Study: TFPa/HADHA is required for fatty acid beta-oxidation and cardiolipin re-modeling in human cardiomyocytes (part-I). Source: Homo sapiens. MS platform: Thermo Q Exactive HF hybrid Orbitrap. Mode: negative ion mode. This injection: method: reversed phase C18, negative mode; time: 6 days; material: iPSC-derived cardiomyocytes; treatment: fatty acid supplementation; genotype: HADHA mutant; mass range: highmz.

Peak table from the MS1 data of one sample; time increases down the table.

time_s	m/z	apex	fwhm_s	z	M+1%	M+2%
480	1639.892	1.5e4	4	-	-	-
481	1575.910	3.7e4	3	1	94	-
481	1521.885	2.7e4	3	-	-	-
481	1562.866	1.9e4	3	-	-	-
481	1439.898	7.7e4	4	1	87	-
481	1581.928	6.8e4	4	1	88	-
481	1480.907	5.6e4	4	1	85	39
481	1486.907	4.7e4	5	-	-	-
481	1557.874	3.8e4	3	1	100	-
481	1567.906	3.4e4	4	1	99	-
481	1533.833	2.6e4	3	1	77	93
481	1396.736	2.3e4	4	-	-	-
481	1544.960	2.3e4	4	-	-	-
481	1396.139	2.1e4	3	-	-	-
481	1650.916	2.1e4	3	-	-	-
481	1457.910	1.9e4	3	-	-	-
481	1597.898	1.6e4	3	1	103	108
481	1516.902	1.6e4	2	-	-	-
481	1434.886	1.5e4	3	1	74	-
481	1497.868	2.4e4	4	1	70	-
482	1649.910	2.0e4	4	-	-	-
482	1634.900	1.6e4	1	1	160	-
482	1400.948	3.1e4	4	1	46	-
482	1397.140	2.3e4	3	-	-	-
482	1658.951	2.2e4	4	-	-	-
482	1663.917	1.9e4	5	1	114	-
483	1598.930	2.3e4	2	-	-	-
483	1655.903	1.9e4	1	-	-	-
483	1561.848	3.2e4	3	1	80	-
483	1487.910	2.7e4	4	1	63	-
483	1589.880	2.0e4	4	-	-	-
483	1532.920	1.7e4	3	-	-	-
483	1660.922	1.6e4	2	-	-	-
483	1677.925	2.8e4	2	-	-	-
483	1518.853	1.5e4	4	-	-	-
483	1629.916	3.4e4	3	-	-	-
483	1644.942	2.3e4	1	-	-	-
483	1591.918	2.0e4	2	-	-	-
483	1587.891	1.0e5	4	-	-	-
483	1578.931	9.5e4	4	-	-	-
483	1553.910	5.7e4	4	-	-	-
483	1626.899	3.9e4	2	-	-	-
483	1484.928	3.3e4	4	-	-	-
483	1573.898	3.2e4	1	1	71	-
483	1661.902	3.2e4	2	-	-	-
483	1691.905	2.7e4	2	1	89	65
483	1665.904	2.7e4	5	-	-	-
483	1652.951	2.5e4	4	1	43	-
483	1472.751	2.5e4	2	-	-	-
483	1684.935	2.4e4	4	-	-	-
483	1536.926	2.3e4	2	-	-	-
483	1689.936	2.3e4	1	-	-	-
483	1619.893	2.0e4	3	-	-	-
483	1428.416	2.0e4	2	-	-	-
484	1623.904	5.5e4	3	-	-	-
484	1633.903	3.4e4	2	-	-	-
484	1562.940	3.2e4	3	-	-	-
484	1586.871	5.6e4	5	-	-	-
484	1557.936	4.2e4	3	-	-	-
484	1522.887	6.1e4	3	-	-	-
484	1407.340	2.9e4	2	-	-	-
484	1450.412	2.4e4	2	-	-	-
484	1546.877	2.4e4	3	-	-	-
484	1547.916	1.1e5	4	-	-	-
484	1441.921	8.8e4	3	1	90	-
484	1584.894	8.3e4	5	1	90	-
484	1483.921	6.3e4	3	-	-	-
484	1675.923	4.6e4	2	1	117	-
484	1630.920	4.4e4	4	-	-	-
484	1690.939	4.1e4	2	-	-	-
484	1597.932	4.0e4	3	-	-	-
484	1538.893	3.7e4	3	-	-	-
484	1657.949	3.4e4	4	-	-	-
485	1569.951	1.0e5	4	1	102	-
485	1422.216	9.9e4	4	-	-	-
485	1551.907	9.7e4	4	1	84	-
485	1421.682	9.3e4	4	-	-	-
485	1588.903	8.3e4	2	1	56	-
485	1579.923	6.7e4	4	1	79	-
485	1442.427	6.1e4	3	2	130	-
485	1549.925	5.8e4	5	-	-	-
485	1641.864	4.3e4	2	-	-	-
485	1669.902	4.1e4	1	-	-	-
485	1392.910	4.1e4	2	-	-	-
485	1736.214	3.7e4	2	-	-	-
485	1572.908	3.6e4	2	-	-	-
485	1627.891	3.6e4	3	-	-	-
485	1444.723	3.6e4	3	-	-	-
485	1661.917	3.6e4	2	-	-	-
485	1540.891	3.4e4	2	-	-	-
485	1359.616	3.3e4	2	-	-	-
485	1496.872	2.9e4	3	-	-	-
485	1222.913	1.8e4	3	1	68	-
485	1666.896	1.8e4	2	-	-	-
485	1683.922	3.6e4	3	-	-	-
485	1541.904	7.8e4	4	1	84	-
485	1561.939	5.5e4	2	-	-	-
485	1421.625	4.5e4	3	-	-	-
485	1624.908	4.3e4	4	-	-	-
485	1436.805	3.8e4	3	-	-	-
485	1615.900	3.6e4	2	-	-	-
485	1408.300	3.5e4	2	-	-	-
485	1564.869	2.6e4	3	-	-	-
485	1444.432	2.5e4	2	-	-	-
485	1441.423	1.2e5	3	-	-	-
485	1583.890	9.0e4	4	-	-	-
485	1544.868	6.7e4	3	1	68	-
485	1524.881	6.2e4	5	-	-	-
485	1539.894	5.7e4	3	-	-	-
485	1559.856	5.5e4	6	1	78	-
485	1516.930	5.0e4	1	-	-	-
485	1612.908	3.7e4	3	-	-	-
485	1737.215	3.1e4	2	-	-	-
486	1571.953	3.9e4	4	-	-	-
486	1670.909	3.0e4	3	-	-	-
486	1632.907	2.7e4	4	-	-	-
486	1490.907	2.3e4	4	-	-	-
486	1365.882	2.1e4	2	-	-	-
486	1613.908	5.3e4	2	-	-	-
486	1510.933	5.2e4	2	-	-	-
486	1407.306	4.2e4	2	-	-	-
486	1625.905	3.8e4	2	-	-	-
486	1379.991	2.3e4	3	-	-	-
487	1610.915	9.4e4	5	1	53	-
487	1556.933	1.2e5	2	-	-	-
487	1521.881	1.1e5	2	1	99	94
487	1620.936	7.8e4	2	-	-	-
487	1573.928	6.3e4	1	-	-	-
487	1635.952	6.3e4	1	-	-	-
487	1614.914	7.3e4	1	-	-	-
487	1463.226	7.1e4	1	-	-	-
487	1595.976	4.4e4	2	-	-	-
487	1518.743	6.8e4	2	-	-	-
488	1464.253	7.0e4	2	-	-	-
488	1568.934	3.7e4	2	-	-	-
489	1420.945	3.4e4	2	-	-	-
489	1476.423	1.1e5	5	-	-	-
489	1390.893	7.2e4	4	-	-	-
490	1383.856	1.0e5	2	-	-	-
490	1530.945	1.1e5	2	-	-	-
490	1476.918	1.1e5	2	1	64	-
490	1450.759	1.2e5	4	-	-	-
490	1567.926	1.1e5	3	1	90	-
490	1404.920	7.0e4	2	-	-	-
491	1523.996	1.2e5	2	1	97	-
491	1459.946	1.0e5	2	-	-	-
491	1494.938	1.2e5	1	-	-	-
491	1563.898	1.0e5	4	1	82	-
491	1509.936	7.0e4	3	-	-	-
491	1763.226	5.3e4	3	-	-	-
491	1560.910	2.8e4	2	-	-	-
492	1567.920	7.7e4	3	-	-	-
492	1540.952	5.2e4	3	-	-	-
492	1432.936	1.2e5	1	-	-	-
493	1585.867	4.1e4	2	1	97	-
493	1702.947	3.9e4	2	-	-	-
493	1507.920	3.3e4	1	-	-	-
493	1588.873	1.8e4	2	-	-	-
493	1609.905	1.0e5	2	1	86	84
493	1629.936	7.9e4	2	-	-	-
493	1565.897	5.8e4	1	-	-	-
493	1596.977	5.3e4	2	-	-	-
493	1603.892	3.9e4	2	1	77	105
493	1521.881	3.8e4	1	-	-	-
493	1425.965	3.8e4	3	-	-	-
493	1641.924	3.6e4	8	-	-	-
493	1569.879	5.7e4	2	1	121	-
493	1695.899	4.0e4	4	-	-	-
493	1510.940	3.7e4	2	-	-	-
493	1612.881	8.0e4	7	-	-	-
493	1480.447	7.1e4	2	1	56	-
493	1614.910	6.4e4	5	-	-	-
493	1589.908	5.5e4	1	-	-	-
493	1631.913	4.8e4	7	-	-	-
493	1701.942	4.5e4	2	-	-	-
493	1418.927	4.3e4	1	-	-	-
493	1656.944	4.2e4	1	-	-	-
493	1696.930	3.2e4	2	-	-	-
493	1379.988	3.1e4	2	-	-	-
494	1431.934	7.4e4	4	-	-	-
494	1638.932	5.3e4	2	-	-	-
494	1649.919	3.7e4	1	1	140	-
494	1481.974	2.4e4	1	-	-	-
494	1642.923	2.6e4	2	-	-	-
494	1222.911	2.1e4	4	-	-	-
495	1658.921	3.9e4	6	-	-	-
495	1565.957	9.8e4	4	-	-	-
495	1575.909	8.2e4	4	1	82	-
495	1741.963	3.8e4	2	-	-	-
495	1646.955	1.0e5	5	-	-	-
495	1589.915	4.4e4	4	1	107	-
495	1676.937	4.3e4	4	-	-	-
495	1632.910	3.4e4	4	-	-	-
495	1713.929	3.2e4	3	-	-	-
495	1648.954	2.6e4	2	-	-	-
495	1477.881	1.6e4	2	-	-	-
495	1593.932	6.8e4	5	-	-	-
495	1597.898	5.1e4	4	1	56	-
495	1345.919	4.7e4	4	1	98	-
495	1496.740	3.4e4	3	-	-	-
495	1497.188	3.3e4	4	-	-	-
495	1693.898	3.1e4	5	1	93	-
495	1592.917	2.9e4	2	-	-	-
495	1667.930	2.7e4	4	-	-	-
495	1585.943	2.5e4	3	1	91	-
496	1566.955	4.1e4	3	-	-	-
496	1630.914	3.6e4	4	-	-	-
496	1645.952	1.2e5	4	-	-	-
496	1474.201	1.2e5	4	1	91	-
496	1653.953	1.1e5	4	1	97	56
496	1599.950	1.1e5	4	1	80	49
496	1636.929	1.1e5	5	1	88	73
496	1662.947	7.8e4	4	1	67	-
496	1647.959	7.6e4	4	-	-	-
496	1613.878	7.4e4	6	-	-	-
496	1493.452	6.0e4	3	1	50	-
496	1594.940	5.9e4	4	-	-	-
496	1657.918	5.5e4	3	-	-	-
496	1677.937	5.3e4	4	-	-	-
496	1681.949	4.8e4	3	-	-	-
496	1621.993	4.6e4	4	1	106	55
496	1675.936	4.1e4	2	-	-	-
496	1717.921	3.5e4	4	-	-	-
496	1665.921	3.3e4	2	-	-	-
496	1735.943	3.2e4	4	1	74	-
496	1757.941	2.3e4	3	-	-	-
496	1763.935	2.2e4	2	-	-	-
496	1496.785	1.9e4	2	-	-	-
496	1535.953	5.9e4	4	1	76	-
496	1591.924	4.2e4	3	-	-	-
496	1615.899	4.1e4	6	1	77	-
496	1727.963	4.1e4	4	1	111	-
496	1721.924	3.6e4	1	1	78	-
496	1557.924	1.1e5	6	-	-	-
496	1514.938	3.4e4	4	-	-	-
496	1744.926	2.3e4	4	-	-	-
497	1465.333	3.8e4	4	-	-	-
497	1719.916	3.1e4	2	1	108	-
497	1373.940	1.1e5	6	-	-	-
497	1520.959	1.0e5	8	-	-	-
497	1459.336	7.5e4	4	-	-	-
497	1439.980	4.5e4	4	-	-	-
497	1595.894	4.2e4	4	1	115	-
497	1561.963	3.9e4	5	1	21	-
497	1682.959	3.5e4	2	-	-	-
497	1525.926	3.3e4	2	-	-	-
497	1664.947	3.2e4	5	-	-	-
497	1475.334	3.2e4	3	-	-	-
497	1697.888	2.8e4	2	-	-	-
497	1739.916	2.7e4	4	-	-	-
497	1642.927	2.6e4	1	-	-	-
497	1758.939	2.2e4	2	-	-	-
497	1496.466	1.7e4	2	-	-	-
497	1502.156	1.6e4	3	-	-	-
497	1708.919	1.5e4	2	-	-	-
497	1541.945	3.0e4	4	-	-	-
497	1684.929	2.7e4	1	-	-	-
497	1455.972	2.0e4	4	-	-	-
497	1678.926	3.4e4	5	-	-	-
497	1718.920	3.0e4	2	-	-	-
497	1466.335	2.4e4	2	-	-	-
497	1749.926	1.7e4	2	-	-	-
497	1585.344	1.7e4	1	-	-	-
497	1730.936	1.6e4	2	-	-	-
498	1489.354	1.2e5	4	1	72	-
498	1469.367	1.1e5	3	-	-	-
498	1460.338	9.2e4	4	-	-	-
498	1473.372	9.2e4	3	1	49	-
498	1486.355	8.1e4	4	-	-	-
498	1661.979	6.8e4	4	-	-	-
498	1374.940	3.8e4	4	-	-	-
498	1603.941	3.5e4	4	-	-	-
498	1492.351	2.8e4	3	1	48	-
498	1623.911	1.9e4	5	-	-	-
498	1698.882	2.0e4	4	-	-	-
498	1516.906	2.9e4	4	-	-	-
498	1742.971	2.7e4	5	-	-	-
498	1567.925	1.5e4	3	-	-	-
498	1487.357	1.1e5	4	-	-	-
498	1491.351	4.9e4	4	-	-	-
498	1621.976	2.9e4	3	-	-	-
498	1456.982	2.2e4	3	-	-	-
498	1542.928	3.0e4	5	-	-	-
499	1740.918	1.5e4	2	-	-	-
499	1696.873	1.8e4	3	1	74	-
499	1667.940	1.7e4	2	-	-	-
500	1393.915	8.4e4	5	1	80	-
500	1294.869	5.7e4	6	1	68	-
500	1515.907	3.0e4	4	-	-	-
500	1268.853	4.1e4	7	1	87	44
501	1480.889	2.6e4	4	-	-	-
502	1544.958	3.5e4	5	-	-	-
502	1590.971	2.6e4	4	-	-	-
502	1504.010	1.1e5	5	-	-	-
502	1603.984	9.8e4	3	1	86	75
502	1583.943	6.8e4	4	1	82	-
502	1477.889	6.4e4	5	1	95	89
502	1607.964	5.9e4	5	1	57	-
502	1598.972	4.3e4	3	-	-	-
502	1441.913	4.2e4	4	-	-	-
502	1664.930	3.1e4	3	-	-	-
502	1482.923	3.1e4	5	-	-	-
502	1569.920	3.1e4	4	-	-	-
502	1686.993	2.8e4	4	-	-	-
502	1666.935	2.5e4	3	-	-	-
502	1671.971	2.4e4	1	-	-	-
502	1279.998	1.5e4	6	-	-	-
502	1296.876	1.5e4	5	-	-	-
503	1680.966	2.5e4	4	-	-	-
503	1547.882	2.4e4	3	-	-	-
503	1623.919	2.3e4	3	-	-	-
503	1223.916	1.6e4	2	-	-	-
503	1606.961	7.2e4	5	-	-	-
503	1442.919	3.7e4	6	-	-	-
503	1589.959	2.7e4	3	-	-	-
503	1626.971	2.6e4	3	-	-	-
503	1352.356	2.1e4	2	-	-	-
503	1340.340	1.9e4	3	-	-	-
503	1670.892	1.8e4	2	-	-	-
503	1713.928	1.6e4	3	1	82	-
503	1759.933	1.6e4	1	1	55	76
503	1483.962	5.8e4	5	1	100	75
503	1659.971	5.3e4	3	-	-	-
503	1653.956	4.9e4	4	-	-	-
503	1602.921	2.8e4	5	-	-	-
503	1681.942	2.3e4	2	1	64	-
503	1685.971	2.2e4	4	-	-	-
504	1679.965	4.3e4	5	-	-	-
504	1541.919	2.5e4	3	1	92	-
504	1619.933	2.4e4	2	-	-	-
504	1691.950	2.2e4	2	1	125	-
504	1644.879	2.0e4	2	-	-	-
504	1561.864	3.8e4	3	-	-	-
504	1693.922	2.9e4	3	-	-	-
504	1709.928	2.0e4	1	-	-	-
504	1564.857	1.7e4	2	-	-	-
504	1353.356	1.6e4	2	-	-	-
504	1609.958	1.1e5	4	1	88	-
504	1595.937	9.1e4	3	1	85	-
504	1571.958	8.8e4	5	1	94	-
504	1603.940	8.6e4	2	1	91	-
504	1336.344	6.0e4	3	1	92	67
504	1613.928	5.5e4	4	-	-	-
504	1677.938	4.4e4	3	1	82	-
504	1625.923	4.1e4	3	1	97	-
504	1632.936	4.1e4	5	-	-	-
504	1600.949	4.0e4	4	-	-	-
504	1539.915	2.9e4	1	1	74	-
504	1349.358	2.8e4	2	1	116	-
504	1560.954	2.6e4	4	1	33	-
504	1570.920	2.5e4	2	-	-	-
504	1618.916	2.4e4	3	-	-	-
505	1585.901	7.4e4	3	1	95	78
505	1588.881	5.5e4	3	1	88	-
505	1335.343	4.1e4	3	-	-	-
505	1630.915	2.4e4	1	-	-	-
505	1594.940	2.1e4	3	-	-	-
505	1424.759	8.2e4	1	-	-	-
505	1589.903	5.9e4	3	1	89	-
505	1526.901	4.2e4	9	-	-	-
505	1562.867	3.8e4	5	-	-	-
505	1667.917	3.6e4	4	1	83	-
505	1486.946	3.3e4	2	-	-	-
505	1423.698	3.3e4	3	-	-	-
505	1694.921	3.1e4	3	-	-	-
505	1545.876	3.1e4	3	-	-	-
505	1536.932	2.8e4	2	-	-	-
505	1675.947	2.0e4	4	-	-	-
505	1543.923	4.9e4	2	1	71	-
505	1617.916	4.2e4	3	-	-	-
505	1627.922	2.9e4	4	1	101	-
505	1321.887	1.5e4	3	-	-	-
505	1695.926	2.0e4	1	-	-	-
505	1443.440	2.3e4	2	-	-	-
506	1423.757	9.8e4	5	-	-	-
506	1559.961	6.0e4	5	-	-	-
506	1425.765	3.7e4	4	-	-	-
506	1634.926	3.1e4	1	-	-	-
506	1707.929	2.2e4	3	-	-	-
506	1468.448	2.0e4	2	-	-	-
506	1481.452	1.8e4	1	-	-	-
506	1430.980	1.8e4	4	-	-	-
506	1611.954	6.3e4	3	-	-	-
506	1607.931	3.8e4	1	-	-	-
506	1591.908	3.2e4	1	-	-	-
506	1222.911	2.3e4	1	-	-	-
506	1424.174	1.0e5	4	1	74	43
506	1546.887	4.2e4	4	-	-	-
506	1672.928	2.6e4	1	-	-	-
506	1612.931	6.2e4	4	-	-	-
506	1525.896	5.3e4	5	-	-	-
506	1614.912	3.8e4	5	1	132	-
506	1631.937	4.3e4	5	-	-	-
506	1456.950	3.3e4	1	1	131	-
507	1651.928	2.9e4	2	-	-	-
508	1479.954	6.1e4	1	-	-	-
508	1457.457	5.9e4	1	-	-	-
508	1406.916	5.2e4	2	-	-	-
508	1573.896	5.0e4	2	-	-	-
509	1456.998	1.2e5	2	-	-	-
